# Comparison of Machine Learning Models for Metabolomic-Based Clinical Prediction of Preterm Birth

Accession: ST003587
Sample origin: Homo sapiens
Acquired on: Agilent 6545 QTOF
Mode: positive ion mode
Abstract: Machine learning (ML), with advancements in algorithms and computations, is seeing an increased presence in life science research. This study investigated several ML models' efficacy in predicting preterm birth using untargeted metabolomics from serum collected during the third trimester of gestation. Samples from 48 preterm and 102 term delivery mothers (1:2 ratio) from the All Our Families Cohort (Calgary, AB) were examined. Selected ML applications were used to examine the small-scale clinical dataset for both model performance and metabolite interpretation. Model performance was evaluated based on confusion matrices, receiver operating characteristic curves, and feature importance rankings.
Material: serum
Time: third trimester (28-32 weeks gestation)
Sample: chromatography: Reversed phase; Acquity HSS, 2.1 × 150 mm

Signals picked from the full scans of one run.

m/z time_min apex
279.038 6.97 3.2e3
158.153 6.97 1.6e3
163.038 6.97 1.3e3
297.108 6.98 7.4e2
331.207 6.98 6.9e2
251.161 6.98 2.8e3
355.208 6.98 1.2e3
217.046 6.98 1.0e3
193.120 6.99 5.0e3
263.133 7.00 2.2e3
316.247 7.00 8.8e2
273.109 7.00 6.7e2
337.161 7.00 3.4e3
359.202 7.00 9.4e2
265.104 7.01 4.0e3
259.130 7.01 1.1e3
169.086 7.02 2.4e3
139.111 7.02 7.9e2
121.101 7.03 9.0e2
209.151 7.03 8.6e2
207.098 7.03 6.8e2
295.114 7.03 1.5e3
167.106 7.03 8.9e2
186.956 7.03 8.0e2
186.148 7.04 2.0e3
173.165 7.04 1.4e3
128.951 7.04 1.4e3
241.141 7.04 9.5e2
142.976 7.04 9.1e2
123.117 7.04 7.7e2
483.254 7.05 1.2e3
427.192 7.05 7.3e2
337.197 7.06 1.6e3
383.202 7.06 7.3e2
265.140 7.07 2.6e3
447.291 7.07 2.5e3
211.132 7.07 7.8e2
491.316 7.07 8.5e2
151.075 7.07 7.1e2
292.151 7.08 2.7e3
